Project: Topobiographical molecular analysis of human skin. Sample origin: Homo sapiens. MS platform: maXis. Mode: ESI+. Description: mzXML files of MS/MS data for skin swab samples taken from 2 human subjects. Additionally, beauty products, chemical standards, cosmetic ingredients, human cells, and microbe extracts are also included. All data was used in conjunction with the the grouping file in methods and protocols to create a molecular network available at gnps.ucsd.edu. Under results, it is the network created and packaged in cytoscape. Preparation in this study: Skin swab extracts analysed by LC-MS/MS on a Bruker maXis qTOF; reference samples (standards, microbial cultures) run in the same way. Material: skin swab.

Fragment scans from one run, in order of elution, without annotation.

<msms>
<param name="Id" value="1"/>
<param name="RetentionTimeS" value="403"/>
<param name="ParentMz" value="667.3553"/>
<masses>664.4645 365.1351 325.1978 663.4665 665.4720 366.1421 326.2004 283.2600 321.2455 265.1594</masses>
<heights>999 737 520 502 300 277 151 76 71 56</heights>
</msms>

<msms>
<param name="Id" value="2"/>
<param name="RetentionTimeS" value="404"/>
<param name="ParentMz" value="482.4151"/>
<masses>283.1763 465.3782 466.3834 133.0880 177.1132 221.1375 284.1773 178.1138 183.2103 465.7900</masses>
<heights>999 928 263 225 202 155 126 58 57 57</heights>
</msms>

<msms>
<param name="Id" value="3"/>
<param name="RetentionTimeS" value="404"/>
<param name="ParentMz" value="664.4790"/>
<masses>365.1364 660.5320 661.5147 325.2016 351.2488 453.7262 326.2060 269.0943 662.5084 591.3763</masses>
<heights>999 464 350 293 243 235 193 178 178 171</heights>
</msms>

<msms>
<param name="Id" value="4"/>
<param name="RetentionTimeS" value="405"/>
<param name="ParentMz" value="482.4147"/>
<masses>465.3777 283.1751 466.3808 177.1115 133.0867 284.1801 315.2863 221.1398 239.1446 467.3854</masses>
<heights>999 855 243 226 186 113 66 61 58 51</heights>
</msms>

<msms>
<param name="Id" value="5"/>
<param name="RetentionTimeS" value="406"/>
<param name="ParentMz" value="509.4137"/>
<masses>327.1992 177.1118 255.2330 133.0857 315.2844 421.3427 183.2131 134.0898 221.1379 498.8099</masses>
<heights>999 382 341 327 176 158 155 145 145 138</heights>
</msms>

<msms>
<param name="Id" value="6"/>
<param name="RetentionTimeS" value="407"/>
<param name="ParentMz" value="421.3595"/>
<masses>239.1497 133.0863 421.3534 240.1541 195.1223 177.1097 271.2599 151.0947 259.1503 113.1320</masses>
<heights>999 540 339 128 119 117 117 90 75 73</heights>
</msms>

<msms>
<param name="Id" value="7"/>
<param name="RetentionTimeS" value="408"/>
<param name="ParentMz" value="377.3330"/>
<masses>195.1234 133.0873 177.1140 196.1259 134.0853 175.0818 141.1681 183.2164 188.0975 99.1184</masses>
<heights>999 423 160 142 139 70 59 57 57 54</heights>
</msms>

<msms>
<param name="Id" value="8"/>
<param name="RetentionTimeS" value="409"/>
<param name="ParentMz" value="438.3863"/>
<masses>239.1484 421.3521 133.0850 422.3534 240.1509 177.1134 438.3827 423.3657 183.2106 151.0981</masses>
<heights>999 829 376 370 135 124 105 104 88 71</heights>
</msms>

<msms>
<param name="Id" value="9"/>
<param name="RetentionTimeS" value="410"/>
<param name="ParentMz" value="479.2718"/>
<masses>283.1760 465.3752 399.3054 133.0873 195.1244 400.3123 177.1154 284.1815 477.3452 265.1625</masses>
<heights>999 682 243 205 106 100 88 83 83 74</heights>
</msms>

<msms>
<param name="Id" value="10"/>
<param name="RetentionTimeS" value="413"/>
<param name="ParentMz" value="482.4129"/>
<masses>465.3772 283.1759 482.4057 466.3823 133.0876 284.1787 177.1130 467.3886 221.1354 271.2588</masses>
<heights>999 921 341 271 231 135 118 81 73 55</heights>
</msms>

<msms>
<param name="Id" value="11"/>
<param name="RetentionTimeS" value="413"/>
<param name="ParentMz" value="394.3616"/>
<masses>195.1232 377.3257 133.0856 378.3294 177.1116 196.1287 134.0911 151.0963</masses>
<heights>999 337 118 98 97 91 50 34</heights>
</msms>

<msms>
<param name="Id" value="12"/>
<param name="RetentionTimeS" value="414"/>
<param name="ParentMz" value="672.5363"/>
<masses>655.5025 173.1549 115.1113 231.1941 289.2405 233.1751 232.1978 641.4483 365.1299 309.2792</masses>
<heights>999 989 921 669 592 495 398 378 330 291</heights>
</msms>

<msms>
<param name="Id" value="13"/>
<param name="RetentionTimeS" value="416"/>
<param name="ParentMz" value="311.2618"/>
<masses>161.0988 257.1947 309.1339 185.1074 149.0636 225.1189 291.2329 124.9659 125.0882 109.1021</masses>
<heights>999 674 650 624 574 574 550 525 525 500</heights>
</msms>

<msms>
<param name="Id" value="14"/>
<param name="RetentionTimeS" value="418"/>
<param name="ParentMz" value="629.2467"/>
<masses>261.1016 106.0372 239.1293 303.2078 163.0805 595.4344 164.0786 403.0760 503.8989 573.4053</masses>
<heights>999 911 764 734 705 705 676 676 676 676</heights>
</msms>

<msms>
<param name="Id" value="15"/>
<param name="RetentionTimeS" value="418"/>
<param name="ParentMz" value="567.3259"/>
<masses>487.3608 488.3636 553.4296 489.3673 565.3613 221.1440 551.3627 372.2314 177.1107 133.0845</masses>
<heights>999 431 164 131 78 53 53 52 48 44</heights>
</msms>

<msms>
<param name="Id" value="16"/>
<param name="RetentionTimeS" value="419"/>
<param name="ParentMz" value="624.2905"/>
<masses>163.0761 221.1198 105.0327 369.1345 164.0791 487.3605 149.0197 116.0818 364.4222 207.7971</masses>
<heights>999 377 307 282 245 174 141 124 124 120</heights>
</msms>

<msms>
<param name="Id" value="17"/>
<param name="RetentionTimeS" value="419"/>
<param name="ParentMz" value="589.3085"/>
<masses>469.3484 569.3734 362.8000 283.1166 485.3472 142.9418 551.3640 333.2437 587.3720 470.3419</masses>
<heights>999 839 531 521 478 446 414 351 351 340</heights>
</msms>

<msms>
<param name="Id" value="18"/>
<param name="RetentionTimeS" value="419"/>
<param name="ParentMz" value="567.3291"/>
<masses>487.3587 488.3632 553.4314 489.3680 371.2278 315.2950 565.3698 177.1135 221.1443 282.1224</masses>
<heights>999 253 220 158 117 87 87 82 65 63</heights>
</msms>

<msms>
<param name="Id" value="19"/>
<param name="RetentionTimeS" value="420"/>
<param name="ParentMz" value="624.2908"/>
<masses>163.0761 105.0341 221.1147 427.1926 370.1289 164.0763 622.4510 283.2506 428.1726 346.2478</masses>
<heights>999 314 227 124 121 101 89 83 81 75</heights>
</msms>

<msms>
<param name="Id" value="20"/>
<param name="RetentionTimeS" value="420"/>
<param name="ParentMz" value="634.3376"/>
<masses>632.4258 623.4339 151.0362 142.9378 631.2460 243.1493 133.0826 356.1172 221.1414 435.1807</masses>
<heights>999 819 779 739 739 719 680 599 579 579</heights>
</msms>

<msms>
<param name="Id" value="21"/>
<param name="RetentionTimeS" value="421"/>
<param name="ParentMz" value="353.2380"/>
<masses>351.2158 133.0903 331.3028 114.1366 152.0994 287.2769 193.0845 217.0872 237.0743 113.0792</masses>
<heights>999 640 640 615 563 563 538 538 538 512</heights>
</msms>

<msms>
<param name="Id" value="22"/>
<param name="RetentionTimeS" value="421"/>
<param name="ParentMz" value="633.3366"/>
<masses>631.4568 630.2440 622.9386 177.1102 625.4073 133.0865 513.3774 297.2382 625.9072 393.7942</masses>
<heights>999 859 579 570 552 473 465 438 429 351</heights>
</msms>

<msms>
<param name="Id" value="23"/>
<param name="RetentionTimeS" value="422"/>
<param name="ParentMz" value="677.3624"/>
<masses>557.4036 365.1364 337.1053 558.4005 287.1520 598.4659 576.4045 573.3932 490.8153 297.1046</masses>
<heights>999 570 343 314 209 209 198 180 174 163</heights>
</msms>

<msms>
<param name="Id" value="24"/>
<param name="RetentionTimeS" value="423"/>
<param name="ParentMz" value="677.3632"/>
<masses>365.1347 557.3925 337.1016 675.4544 284.1111 558.4073 573.3962 557.4864 560.4147 598.4485</masses>
<heights>999 856 452 357 333 293 246 238 238 230</heights>
</msms>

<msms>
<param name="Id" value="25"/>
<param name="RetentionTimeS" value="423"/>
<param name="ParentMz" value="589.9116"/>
<masses>587.4296 589.9067 587.9227 578.9103 337.1026 579.4148 133.0848 117.0921 254.1427 146.1024</masses>
<heights>999 490 470 239 175 155 118 90 76 73</heights>
</msms>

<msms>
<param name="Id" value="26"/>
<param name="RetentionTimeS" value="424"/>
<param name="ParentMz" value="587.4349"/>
<masses>578.9062 133.0856 536.8851 581.4031 579.4119 177.1149 579.9324 365.1389 117.0865 548.1282</masses>
<heights>999 463 453 412 401 391 371 329 278 278</heights>
</msms>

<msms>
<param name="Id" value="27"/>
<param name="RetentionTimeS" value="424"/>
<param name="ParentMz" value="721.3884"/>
<masses>721.3804 601.4251 602.4366 641.4650 137.1342 650.8216 651.7552 542.3486 642.4780 694.3958</masses>
<heights>999 648 168 117 98 98 98 94 90 90</heights>
</msms>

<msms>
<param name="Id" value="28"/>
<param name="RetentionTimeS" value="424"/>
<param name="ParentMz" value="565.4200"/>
<masses>556.9012 133.0869 377.2162 558.3906 559.3674 557.4009 563.3550 177.1061 563.3130 397.3053</masses>
<heights>999 404 363 308 246 239 212 185 185 178</heights>
</msms>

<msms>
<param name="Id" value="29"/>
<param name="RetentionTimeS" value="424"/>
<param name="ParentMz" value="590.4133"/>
<masses>587.9234 587.4269 588.4258 581.3916 133.0870 105.0731 538.8539 579.4095 370.7307 504.2831</masses>
<heights>999 926 745 545 318 263 254 236 227 227</heights>
</msms>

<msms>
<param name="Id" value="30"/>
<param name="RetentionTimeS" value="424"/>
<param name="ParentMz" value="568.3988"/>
<masses>565.9107 565.4085 557.3961 559.3802 556.8959 559.8748 566.4126 127.1488 429.2808 117.0908</masses>
<heights>999 969 564 502 497 425 323 200 184 179</heights>
</msms>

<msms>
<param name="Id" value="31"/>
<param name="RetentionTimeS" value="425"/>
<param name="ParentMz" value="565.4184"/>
<masses>565.4106 556.8969 557.3942 177.1136 559.8825 133.0880 559.3732 199.0948 557.9062 514.8762</masses>
<heights>999 387 262 126 116 92 87 65 61 54</heights>
</msms>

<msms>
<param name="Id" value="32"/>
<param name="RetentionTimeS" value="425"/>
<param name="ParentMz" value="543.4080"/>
<masses>535.3886 534.8827 133.0862 535.8954 177.1069 537.3641 349.7802 523.2359 188.1055 494.8464</masses>
<heights>999 565 355 355 232 225 203 196 188 188</heights>
</msms>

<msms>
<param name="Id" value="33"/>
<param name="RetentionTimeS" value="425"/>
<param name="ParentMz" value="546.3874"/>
<masses>546.3794 543.8995 543.3992 544.4024 537.3654 535.3882 534.8828 133.0844 333.1891 265.1625</masses>
<heights>999 842 578 376 286 247 224 208 160 126</heights>
</msms>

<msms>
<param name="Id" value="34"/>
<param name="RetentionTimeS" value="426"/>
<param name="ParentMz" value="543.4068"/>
<masses>534.8847 535.3854 377.2056 536.3920 329.2050 413.2836 537.8560 540.8926 177.1094 535.8813</masses>
<heights>999 381 145 141 138 135 135 132 128 122</heights>
</msms>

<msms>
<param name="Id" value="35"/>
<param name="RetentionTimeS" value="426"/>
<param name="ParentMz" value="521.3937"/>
<masses>513.3710 512.8702 515.3496 133.0868 415.2625 414.7643 515.8535 513.8713 102.0666 177.1138</masses>
<heights>999 994 848 317 293 270 256 251 213 204</heights>
</msms>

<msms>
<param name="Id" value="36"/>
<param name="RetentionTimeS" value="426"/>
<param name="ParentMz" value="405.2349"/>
<masses>325.2698 326.2745 195.1231 403.1802 323.0226 141.1350 405.2347 327.2733 391.3239</masses>
<heights>999 245 118 83 79 75 75 71 51</heights>
</msms>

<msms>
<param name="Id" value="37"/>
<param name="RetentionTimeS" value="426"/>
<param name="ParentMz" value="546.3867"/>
<masses>543.9000 543.3953 534.8768 133.0851 537.3616 535.8876 535.3839 537.8615 333.1958 497.3249</masses>
<heights>999 942 936 645 487 443 386 316 291 247</heights>
</msms>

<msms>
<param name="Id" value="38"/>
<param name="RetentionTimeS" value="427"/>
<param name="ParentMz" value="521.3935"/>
<masses>521.3864 512.8693 513.3752 515.3502 513.8703 515.8472 414.7563 210.1165 177.1127 133.0870</masses>
<heights>999 470 372 186 175 132 126 102 101 93</heights>
</msms>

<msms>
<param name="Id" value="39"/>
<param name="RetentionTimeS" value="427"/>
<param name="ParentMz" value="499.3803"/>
<masses>490.8588 491.3618 493.3360 392.7470 491.8637 497.3599 232.1279 133.0863 395.2226 493.8365</masses>
<heights>999 752 277 224 224 168 155 134 129 118</heights>
</msms>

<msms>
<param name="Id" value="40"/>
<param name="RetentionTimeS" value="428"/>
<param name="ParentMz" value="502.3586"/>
<masses>490.8564 502.3513 491.3599 499.8716 499.3698 500.3716 493.3352 491.8542 500.3316 493.8410</masses>
<heights>999 964 806 798 727 623 389 275 245 223</heights>
</msms>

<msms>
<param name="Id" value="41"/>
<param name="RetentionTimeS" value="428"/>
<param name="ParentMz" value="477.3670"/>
<masses>468.8472 469.3463 471.3233 471.8267 469.8398 370.7316 285.2796 470.3586 265.1657 117.0907</masses>
<heights>999 351 241 166 142 80 76 73 61 57</heights>
</msms>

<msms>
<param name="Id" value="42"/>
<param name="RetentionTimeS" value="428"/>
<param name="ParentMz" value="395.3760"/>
<masses>145.1023 159.1172 105.0719 241.1966 255.2162 119.0854 117.0681 131.0889 247.2381 133.0980</masses>
<heights>999 706 593 563 391 360 346 285 285 278</heights>
</msms>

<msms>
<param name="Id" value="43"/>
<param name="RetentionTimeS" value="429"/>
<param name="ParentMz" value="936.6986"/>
<masses>919.6562 285.2793 920.6481 407.2941 117.0864 692.9869 221.1434 510.3370 178.1146 283.2638</masses>
<heights>999 621 560 409 378 363 333 333 318 318</heights>
</msms>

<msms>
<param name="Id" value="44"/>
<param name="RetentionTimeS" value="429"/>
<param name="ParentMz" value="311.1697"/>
<masses>311.1659 161.0960 135.0452 162.1034 146.0758 309.1349 293.0393 237.2148 255.1006 293.2549</masses>
<heights>999 490 203 100 96 74 65 62 60 55</heights>
</msms>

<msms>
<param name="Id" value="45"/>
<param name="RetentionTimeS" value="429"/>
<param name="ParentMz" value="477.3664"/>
<masses>468.8466 469.3464 471.3235 471.8269 469.8497 370.7346 362.2220 373.2194 133.0869 472.3242</masses>
<heights>999 763 610 428 294 188 151 143 104 99</heights>
</msms>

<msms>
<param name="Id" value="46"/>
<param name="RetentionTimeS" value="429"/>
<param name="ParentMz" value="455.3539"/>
<masses>446.8326 447.3329 449.3123 450.3128 340.2091 175.0956 449.8073 447.8330 210.1118 276.1533</masses>
<heights>999 759 561 283 200 172 164 154 114 114</heights>
</msms>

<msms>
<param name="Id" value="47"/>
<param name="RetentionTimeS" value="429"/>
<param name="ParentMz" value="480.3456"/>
<masses>471.3224 468.8449 469.3466 477.8593 471.8227 477.3585 478.3628 133.0876 472.3280 330.2447</masses>
<heights>999 843 794 674 598 424 303 281 259 227</heights>
</msms>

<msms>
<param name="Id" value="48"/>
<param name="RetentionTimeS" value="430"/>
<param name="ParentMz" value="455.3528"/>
<masses>446.8329 447.3336 449.3095 449.8123 447.8349 340.2099 450.3120 133.0866 348.7300 265.1692</masses>
<heights>999 538 530 266 159 153 144 142 132 84</heights>
</msms>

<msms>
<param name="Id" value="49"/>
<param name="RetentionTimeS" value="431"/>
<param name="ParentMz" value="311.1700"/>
<masses>161.0963 161.0569 203.1061 162.0981 135.0447 162.0648 309.1328 109.0980 131.0841 160.8264</masses>
<heights>999 488 477 466 433 400 300 266 266 244</heights>
</msms>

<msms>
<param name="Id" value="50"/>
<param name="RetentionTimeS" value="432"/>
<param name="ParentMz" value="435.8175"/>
<masses>435.8130 308.1439 425.8250 352.1772 433.2849 354.1742 427.3074 329.1840 427.8008 354.1472</masses>
<heights>999 861 810 775 723 689 586 568 568 500</heights>
</msms>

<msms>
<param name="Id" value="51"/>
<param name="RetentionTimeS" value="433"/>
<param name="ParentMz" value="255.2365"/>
<masses>219.2101 135.1170 139.1128 149.1325 163.1487 237.2198 121.1014 97.1009 125.0958 111.0802</masses>
<heights>999 495 363 310 308 297 287 224 208 205</heights>
</msms>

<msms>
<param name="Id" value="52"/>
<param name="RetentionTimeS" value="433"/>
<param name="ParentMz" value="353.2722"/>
<masses>118.9808 331.3058 113.9795 116.0733 220.0351 313.2920 122.9736 149.1364 142.9785 337.2837</masses>
<heights>999 999 964 827 827 827 792 792 758 758</heights>
</msms>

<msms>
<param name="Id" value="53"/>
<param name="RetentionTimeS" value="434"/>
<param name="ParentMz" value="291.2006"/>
<masses>161.0608 179.0713 133.0649 180.0729 162.0630 118.0413 103.0550 111.0419 134.0729 119.0415</masses>
<heights>999 822 261 193 174 157 155 73 71 62</heights>
</msms>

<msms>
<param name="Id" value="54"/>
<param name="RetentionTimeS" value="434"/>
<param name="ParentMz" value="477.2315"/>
<masses>477.2254 277.0976 344.0132 388.2118 111.1190 123.1191 190.1260 223.1306 422.3039 191.1252</masses>
<heights>999 79 76 76 72 72 72 72 72 69</heights>
</msms>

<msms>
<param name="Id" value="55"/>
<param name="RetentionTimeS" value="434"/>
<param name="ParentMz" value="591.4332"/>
<masses>411.3622 412.3660 429.3691 304.2603 400.2402 591.4340 393.3503 399.2322 102.9632 155.9871</masses>
<heights>999 273 255 155 127 99 74 66 61 61</heights>
</msms>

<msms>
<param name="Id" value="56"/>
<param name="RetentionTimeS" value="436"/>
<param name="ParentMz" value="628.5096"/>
<masses>611.4719 612.4742 415.2517 285.2763 177.1147 133.0861 221.1383 329.3058 567.4459 283.2624</masses>
<heights>999 352 231 226 174 149 142 130 126 114</heights>
</msms>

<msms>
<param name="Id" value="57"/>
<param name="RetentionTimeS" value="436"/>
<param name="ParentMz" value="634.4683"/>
<masses>311.2979 368.2888 365.1419 210.1252 632.4160 462.2910 618.4050 184.0674 631.5054 147.0797</masses>
<heights>999 673 630 586 586 543 543 521 521 500</heights>
</msms>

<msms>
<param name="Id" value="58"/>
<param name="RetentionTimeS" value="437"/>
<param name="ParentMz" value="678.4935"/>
<masses>678.4843 365.1371 337.1081 366.1418 283.2619 338.1146 674.5318 671.4121 675.5356 267.2711</masses>
<heights>999 814 476 245 199 179 179 165 165 152</heights>
</msms>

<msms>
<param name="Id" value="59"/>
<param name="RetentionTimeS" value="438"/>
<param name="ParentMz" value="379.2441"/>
<masses>250.0866 232.0757 204.0795 251.0927 233.0793 177.0702 268.0941 203.0768 248.9151 178.0757</masses>
<heights>999 367 251 196 149 136 76 70 48 46</heights>
</msms>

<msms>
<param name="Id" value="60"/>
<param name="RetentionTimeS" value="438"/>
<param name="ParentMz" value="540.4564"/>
<masses>523.4203 524.4192 177.1139 327.2047 329.3078 285.2770 265.1636 525.4244 133.0889 283.2614</masses>
<heights>999 336 158 146 146 134 96 89 88 72</heights>
</msms>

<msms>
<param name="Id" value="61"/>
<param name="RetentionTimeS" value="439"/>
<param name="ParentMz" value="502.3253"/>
<masses>141.1139 499.3722 500.3825 142.1168 112.0909 357.7357 133.0833 177.0933 190.1315 413.3067</masses>
<heights>999 388 306 268 216 194 179 171 164 164</heights>
</msms>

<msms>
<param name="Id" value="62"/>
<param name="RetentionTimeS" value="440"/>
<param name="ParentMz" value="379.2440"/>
<masses>250.0866 232.0769 204.0817 337.2013 203.0744 205.0820 233.0816 251.0879 334.1618 105.0343</masses>
<heights>999 259 126 109 107 100 97 81 76 62</heights>
</msms>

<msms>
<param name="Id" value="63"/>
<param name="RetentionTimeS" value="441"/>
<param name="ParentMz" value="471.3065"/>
<masses>391.3419 392.3492 195.1214 393.3448 285.2764 427.2115 469.3118 231.1818 233.1175 111.1174</masses>
<heights>999 439 294 167 110 107 102 71 71 69</heights>
</msms>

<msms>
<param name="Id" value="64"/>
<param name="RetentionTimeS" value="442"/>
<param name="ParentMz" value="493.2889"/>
<masses>413.3242 414.3293 479.3942 283.1731 283.2614 285.2747 133.0865 480.4056 391.3465 177.1142</masses>
<heights>999 324 324 109 102 75 65 65 60 57</heights>
</msms>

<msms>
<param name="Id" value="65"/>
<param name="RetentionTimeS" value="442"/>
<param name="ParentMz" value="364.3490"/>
<masses>151.0958 347.3153 133.0862 107.0827 153.1020 105.0352 265.1400 198.2263 325.7009 113.1299</masses>
<heights>999 719 286 97 90 73 73 70 70 67</heights>
</msms>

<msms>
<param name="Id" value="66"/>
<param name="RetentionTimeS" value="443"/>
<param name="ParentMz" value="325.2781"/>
<masses>175.1529 129.0232 261.9030 209.1840 243.8768 123.1170 285.2751</masses>
<heights>999 814 814 777 777 740 518</heights>
</msms>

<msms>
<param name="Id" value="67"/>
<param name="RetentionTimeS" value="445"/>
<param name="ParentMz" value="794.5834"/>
<masses>791.6116 283.2617 311.2894 790.6263 789.6189 221.1424 553.2607 716.5637 749.0199 160.9878</masses>
<heights>999 783 783 783 621 594 594 594 567 540</heights>
</msms>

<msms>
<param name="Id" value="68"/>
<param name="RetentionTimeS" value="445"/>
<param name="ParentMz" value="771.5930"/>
<masses>173.1546 231.1953 117.0919 101.0976 175.1354 311.2929 116.1161 289.2350 290.2328 309.2302</masses>
<heights>999 435 277 169 147 147 129 122 122 119</heights>
</msms>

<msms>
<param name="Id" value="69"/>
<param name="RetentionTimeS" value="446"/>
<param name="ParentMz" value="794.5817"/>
<masses>283.2633 781.5305 791.6144 790.6127 117.0938 177.1317 353.1966 391.2576 449.2947 313.2045</masses>
<heights>999 504 287 252 226 217 208 208 200 191</heights>
</msms>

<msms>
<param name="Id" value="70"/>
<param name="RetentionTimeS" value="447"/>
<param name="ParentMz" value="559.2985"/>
<masses>221.1365 391.2931 309.2795 205.1947 557.3660 250.2217 480.4234 219.1218 405.2788 166.1288</masses>
<heights>999 928 833 642 642 619 619 595 595 571</heights>
</msms>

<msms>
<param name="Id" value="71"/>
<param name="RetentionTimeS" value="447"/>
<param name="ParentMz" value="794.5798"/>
<masses>794.5685 481.2671 365.1441 139.0782 175.1645 283.2673 438.7755 440.9771 475.3299 337.2545</masses>
<heights>999 106 82 74 74 71 66 66 66 63</heights>
</msms>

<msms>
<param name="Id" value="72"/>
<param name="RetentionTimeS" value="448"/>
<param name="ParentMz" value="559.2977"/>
<masses>309.2799 142.9426 480.4221 188.1055 239.1786 133.0893 411.3060 481.3911 252.1278 413.3593</masses>
<heights>999 866 749 466 449 433 416 416 399 383</heights>
</msms>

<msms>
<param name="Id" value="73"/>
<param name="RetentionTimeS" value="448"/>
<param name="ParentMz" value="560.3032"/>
<masses>142.9382 558.3382 112.1192 177.1108 227.1937 239.1141 461.7782 480.4244 556.6747 149.0610</masses>
<heights>999 999 833 833 833 833 833 800 800 766</heights>
</msms>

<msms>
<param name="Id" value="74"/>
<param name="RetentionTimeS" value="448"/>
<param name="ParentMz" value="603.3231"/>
<masses>603.3151 523.3542 142.9373 593.3777 484.3671 151.0385 483.3493 537.3966 601.3947 134.9869</masses>
<heights>999 146 120 120 114 104 91 91 91 81</heights>
</msms>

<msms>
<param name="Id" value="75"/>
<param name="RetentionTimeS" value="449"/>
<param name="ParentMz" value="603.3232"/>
<masses>365.1379 483.3674 391.2819 523.3539 364.2515 601.4102 137.0481 227.1187 243.1427 265.1689</masses>
<heights>999 975 731 682 609 609 585 585 560 560</heights>
</msms>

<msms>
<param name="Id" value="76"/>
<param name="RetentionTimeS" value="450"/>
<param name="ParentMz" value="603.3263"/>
<masses>524.4510 142.9385 483.3639 484.3741 239.0847 203.1238 303.2379 455.3391 499.3635 365.1375</masses>
<heights>999 971 971 916 860 805 749 749 749 693</heights>
</msms>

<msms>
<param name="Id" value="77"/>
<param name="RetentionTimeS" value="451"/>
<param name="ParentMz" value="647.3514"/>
<masses>527.3926 543.3947 528.3986 338.1021 239.0850 529.3986 283.1143 299.1197 147.1208 166.0878</masses>
<heights>999 309 302 263 217 197 177 171 164 164</heights>
</msms>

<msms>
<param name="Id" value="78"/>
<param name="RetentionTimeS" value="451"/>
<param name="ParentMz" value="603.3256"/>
<masses>483.3592 523.4202 142.9377 327.2010 523.3586 191.0785 524.4338 499.3598 160.9474 185.1101</masses>
<heights>999 938 917 734 673 551 551 510 489 448</heights>
</msms>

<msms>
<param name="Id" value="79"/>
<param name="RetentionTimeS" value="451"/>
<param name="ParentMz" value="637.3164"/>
<masses>337.0244 581.2398 141.0729 147.1183 151.0117 582.2467 155.0946 252.1564 124.0807 259.2425</masses>
<heights>999 571 392 330 303 303 241 241 232 223</heights>
</msms>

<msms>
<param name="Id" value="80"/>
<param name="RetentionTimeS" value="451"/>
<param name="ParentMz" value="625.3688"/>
<masses>545.4019 546.4030 501.3767 547.4045 141.1121 365.1441 380.2387 125.0993 205.1293 317.2599</masses>
<heights>999 458 108 103 58 58 58 56 54 54</heights>
</msms>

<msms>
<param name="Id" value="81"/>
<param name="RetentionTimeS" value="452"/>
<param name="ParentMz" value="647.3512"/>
<masses>527.3907 239.0829 283.1175 543.3936 337.1040 221.1434 568.4728 195.0603 347.2586 215.0872</masses>
<heights>999 267 255 239 187 183 183 179 163 159</heights>
</msms>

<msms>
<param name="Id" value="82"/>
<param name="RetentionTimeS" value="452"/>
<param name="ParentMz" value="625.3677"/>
<masses>545.4014 546.4058 547.4094 542.4418 548.4187 418.2850 546.3259 621.9896 101.0636 117.0886</masses>
<heights>999 414 157 71 68 63 63 61 59 59</heights>
</msms>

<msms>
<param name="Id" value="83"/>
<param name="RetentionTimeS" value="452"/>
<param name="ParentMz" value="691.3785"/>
<masses>691.3682 571.4113 572.4235 365.1324 195.0591 243.1646 265.1020 591.4216 573.4339 587.4121</masses>
<heights>999 253 145 62 57 47 44 44 41 41</heights>
</msms>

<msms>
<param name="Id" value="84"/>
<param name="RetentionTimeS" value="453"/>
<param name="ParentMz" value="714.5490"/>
<masses>283.2636 697.5049 284.2664 698.5065 589.4177 711.4976 712.0202 160.1060 170.0699 177.0904</masses>
<heights>999 446 282 143 121 121 121 95 91 88</heights>
</msms>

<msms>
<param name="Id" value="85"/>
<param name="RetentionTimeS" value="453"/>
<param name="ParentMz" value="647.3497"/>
<masses>647.3413 527.3880 528.3976 337.1086 567.4459 239.0872 237.0741 195.0627 283.1101 479.3306</masses>
<heights>999 140 108 90 80 49 47 45 45 40</heights>
</msms>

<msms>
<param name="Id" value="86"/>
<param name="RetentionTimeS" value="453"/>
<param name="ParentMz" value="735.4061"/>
<masses>615.4476 616.4517 634.4596 331.2497 265.1011 635.4608 677.2924 733.5612 353.1517 115.1136</masses>
<heights>999 584 377 200 192 192 192 185 178 163</heights>
</msms>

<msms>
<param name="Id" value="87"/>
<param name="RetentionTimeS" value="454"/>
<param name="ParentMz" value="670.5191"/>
<masses>589.4291 670.5103 283.2619 590.4355 653.4805 177.1101 284.2621 654.4921 173.1510 591.4349</masses>
<heights>999 829 717 458 269 215 192 173 122 93</heights>
</msms>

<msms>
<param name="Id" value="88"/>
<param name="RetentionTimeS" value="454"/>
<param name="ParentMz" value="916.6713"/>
<masses>916.6612 309.2795 677.9780 789.9925 321.9242 310.2822 565.9651 451.9668 899.6179 247.9335</masses>
<heights>999 607 435 302 208 186 184 146 111 108</heights>
</msms>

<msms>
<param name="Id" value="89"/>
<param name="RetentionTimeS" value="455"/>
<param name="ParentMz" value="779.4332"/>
<masses>659.4724 660.4686 678.4918 692.3773 365.1346 679.4938 677.4819 589.3768 691.3715 661.4830</masses>
<heights>999 504 386 302 277 252 235 227 227 218</heights>
</msms>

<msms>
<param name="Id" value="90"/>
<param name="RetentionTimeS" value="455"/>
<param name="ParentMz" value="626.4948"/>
<masses>283.2625 609.4563 284.2632 610.4554 545.4020 415.3620 546.4328 298.1716 502.8292 320.1857</masses>
<heights>999 155 131 129 122 83 79 72 69 67</heights>
</msms>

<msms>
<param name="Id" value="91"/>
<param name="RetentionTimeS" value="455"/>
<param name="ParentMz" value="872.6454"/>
<masses>309.2789 310.2804 735.3907 245.9069 133.0907 233.0718 413.3072 868.4882 183.1209 296.0537</masses>
<heights>999 174 138 89 79 79 76 76 72 72</heights>
</msms>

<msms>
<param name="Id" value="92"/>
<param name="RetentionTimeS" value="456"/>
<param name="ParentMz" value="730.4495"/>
<masses>633.4540 634.4570 615.4406 635.4538 677.4431 365.1361 649.4163 410.2088 280.1809 601.8710</masses>
<heights>999 383 191 96 84 82 82 76 70 70</heights>
</msms>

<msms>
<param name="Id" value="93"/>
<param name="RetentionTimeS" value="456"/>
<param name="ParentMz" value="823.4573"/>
<masses>823.4456 703.4958 722.5085 704.4946 723.5067 309.2821 721.5109 615.4391 325.8446 624.9987</masses>
<heights>999 290 123 115 112 105 71 68 60 60</heights>
</msms>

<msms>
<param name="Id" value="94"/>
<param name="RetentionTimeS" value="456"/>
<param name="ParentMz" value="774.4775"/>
<masses>677.4806 678.4865 673.5294 659.4647 679.4974 117.0931 188.1166 175.1319 161.1191 191.0676</masses>
<heights>999 271 132 111 108 49 44 40 36 35</heights>
</msms>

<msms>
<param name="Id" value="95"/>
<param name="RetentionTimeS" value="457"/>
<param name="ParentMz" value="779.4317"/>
<masses>779.4207 678.4825 659.4660 679.4872 678.5401 660.4747 699.5255 365.1388 239.0896 677.4811</masses>
<heights>999 229 184 179 129 127 104 85 80 75</heights>
</msms>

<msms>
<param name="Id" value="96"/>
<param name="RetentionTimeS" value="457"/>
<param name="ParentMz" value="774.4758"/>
<masses>677.4827 678.4873 679.4838 674.5303 233.1568 673.5342 124.0807 680.5026 445.3128 533.0686</masses>
<heights>999 278 127 54 40 38 35 35 32 31</heights>
</msms>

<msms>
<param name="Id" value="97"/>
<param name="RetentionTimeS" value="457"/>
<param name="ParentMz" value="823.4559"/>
<masses>823.4465 722.5105 703.5028 309.2750 721.5065 723.5023 704.4971 365.1403 724.5126 705.5001</masses>
<heights>999 324 274 257 246 176 155 134 120 91</heights>
</msms>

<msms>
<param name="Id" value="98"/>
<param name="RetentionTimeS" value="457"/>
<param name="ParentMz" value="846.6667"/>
<masses>173.1549 829.6133 231.1969 331.2240 295.1915 289.2341 721.5172 835.0883 843.0702 844.5231</masses>
<heights>999 638 538 353 269 231 231 223 215 215</heights>
</msms>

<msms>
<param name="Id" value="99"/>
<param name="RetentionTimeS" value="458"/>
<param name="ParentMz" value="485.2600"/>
<masses>482.3685 142.9398 425.4390 160.1185 483.3717 104.9944 483.3114 146.1047 159.1213 199.1761</masses>
<heights>999 789 762 631 631 604 604 578 578 578</heights>
</msms>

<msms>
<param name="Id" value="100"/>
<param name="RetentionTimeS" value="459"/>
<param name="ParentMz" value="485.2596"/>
<masses>482.3657 231.1254 313.2728 483.2945 115.0752 279.1998 195.1203 483.3695 141.1160 370.1952</masses>
<heights>999 697 650 460 396 396 365 365 349 349</heights>
</msms>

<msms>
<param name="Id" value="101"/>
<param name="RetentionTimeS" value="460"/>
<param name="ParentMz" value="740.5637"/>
<masses>309.2775 723.5250 173.1506 310.2815 311.2920 95.0887 176.0962 291.2274 513.2750 267.2129</masses>
<heights>999 486 174 169 156 111 111 111 111 107</heights>
</msms>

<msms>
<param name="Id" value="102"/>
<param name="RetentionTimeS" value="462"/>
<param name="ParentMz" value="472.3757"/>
<masses>160.1263 148.1233 162.9919 135.0817 203.1750 196.1187 203.1069 314.9448 417.2858 433.3536</masses>
<heights>999 932 932 832 732 699 699 699 699 699</heights>
</msms>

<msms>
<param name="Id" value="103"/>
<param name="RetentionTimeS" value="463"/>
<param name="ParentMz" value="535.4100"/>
<masses>526.8912 529.3540 527.3987 533.3823 337.1049 406.2480 144.0742 102.0675 318.6993 107.9692</masses>
<heights>999 305 291 236 194 194 187 180 173 160</heights>
</msms>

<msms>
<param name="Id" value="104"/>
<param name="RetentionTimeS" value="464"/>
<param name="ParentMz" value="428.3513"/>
<masses>413.3332 325.6938 409.2912 107.0868 172.9444 321.2136 411.3087 109.1042 158.1050 161.1317</masses>
<heights>999 857 785 750 750 750 750 713 713 713</heights>
</msms>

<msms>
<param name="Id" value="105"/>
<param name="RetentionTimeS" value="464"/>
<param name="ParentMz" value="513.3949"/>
<masses>504.8763 505.3843 177.0920 505.8702 507.3502 511.3436 506.3772 496.3543 507.8482 510.4369</masses>
<heights>999 512 270 260 202 188 151 148 148 137</heights>
</msms>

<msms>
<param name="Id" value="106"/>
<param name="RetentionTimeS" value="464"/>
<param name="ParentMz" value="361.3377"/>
<masses>163.0764 105.0340 164.0801 357.2379 147.0822 165.0901 151.0975 339.2187 106.0405 283.2608</masses>
<heights>999 485 115 96 76 73 69 69 63 63</heights>
</msms>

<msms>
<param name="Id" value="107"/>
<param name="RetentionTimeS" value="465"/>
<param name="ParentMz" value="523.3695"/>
<masses>521.2155 245.1404 521.3569 521.3265 143.1058 490.3531 125.0998 126.0974 151.0782 485.2485</masses>
<heights>999 759 591 563 464 464 352 324 324 324</heights>
</msms>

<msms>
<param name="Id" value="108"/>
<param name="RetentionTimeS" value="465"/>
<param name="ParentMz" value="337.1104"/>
<masses>211.0398 189.0038 199.0309 134.9915 284.1079 321.3026 137.1297 213.0432 181.0535 217.0402</masses>
<heights>999 806 806 741 677 677 645 645 612 612</heights>
</msms>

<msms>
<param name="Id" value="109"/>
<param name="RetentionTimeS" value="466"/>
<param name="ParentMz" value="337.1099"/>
<masses>241.0736 335.1731 189.0039 195.0649 209.1380 291.1516 335.2148 113.9774 158.1025 299.1680</masses>
<heights>999 956 869 869 869 869 869 825 825 825</heights>
</msms>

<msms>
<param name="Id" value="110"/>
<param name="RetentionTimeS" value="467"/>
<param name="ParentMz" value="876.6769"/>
<masses>859.6353 337.1013 860.6399 329.2537 131.0660 141.1657 548.3708 156.0444 183.1004 247.1180</masses>
<heights>999 578 491 473 438 438 438 421 403 403</heights>
</msms>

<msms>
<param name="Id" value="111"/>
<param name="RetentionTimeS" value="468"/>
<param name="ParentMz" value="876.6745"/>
<masses>876.6623 859.6383 860.6406 133.0866 177.1086 293.2176 249.1692 789.7081 221.1453 316.2301</masses>
<heights>999 113 80 61 51 46 35 32 31 31</heights>
</msms>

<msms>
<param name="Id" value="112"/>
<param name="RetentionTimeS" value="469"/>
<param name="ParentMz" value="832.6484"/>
<masses>228.8239 816.5992 815.6136 640.4860 269.7242 532.7381 786.9114 829.5933 177.1661 381.2278</masses>
<heights>999 967 934 805 709 676 676 676 644 644</heights>
</msms>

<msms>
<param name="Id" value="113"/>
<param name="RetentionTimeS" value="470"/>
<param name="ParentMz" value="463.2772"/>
<masses>383.3111 384.3148 385.3145 463.2751 185.1316 363.3378 285.2685 115.1114 117.0897 184.0484</masses>
<heights>999 322 96 96 90 84 80 77 77 77</heights>
</msms>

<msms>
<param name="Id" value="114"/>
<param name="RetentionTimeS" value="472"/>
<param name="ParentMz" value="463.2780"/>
<masses>383.3134 384.3192 175.1322 214.1540 173.1548 115.1109 185.1328 361.3277 231.1981 191.1116</masses>
<heights>999 271 158 142 130 129 118 102 71 54</heights>
</msms>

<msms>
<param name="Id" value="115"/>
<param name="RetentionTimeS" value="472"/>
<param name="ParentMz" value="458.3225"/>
<masses>361.3310 151.0973 362.3356 133.0858 363.3394 423.3507 387.2703 231.1901 140.0812 149.1291</masses>
<heights>999 364 204 126 109 109 102 88 85 82</heights>
</msms>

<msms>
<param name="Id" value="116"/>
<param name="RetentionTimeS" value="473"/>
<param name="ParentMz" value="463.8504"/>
<masses>383.3126 173.1531 455.3276 455.8290 452.8470 384.3138 214.1545 115.1117 175.1291 301.2184</masses>
<heights>999 918 437 355 337 314 296 215 211 178</heights>
</msms>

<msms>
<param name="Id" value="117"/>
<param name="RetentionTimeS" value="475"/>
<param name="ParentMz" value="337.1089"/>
<masses>337.1053 282.7021 268.1754 284.8019 205.0096</masses>
<heights>999 77 65 62 56</heights>
</msms>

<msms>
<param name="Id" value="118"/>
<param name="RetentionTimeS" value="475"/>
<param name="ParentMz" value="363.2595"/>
<masses>163.0773 149.0223 105.0352 165.0823 162.0489 192.9021 106.0375 167.0336 243.0220 361.2339</masses>
<heights>999 644 419 370 354 354 338 306 306 306</heights>
</msms>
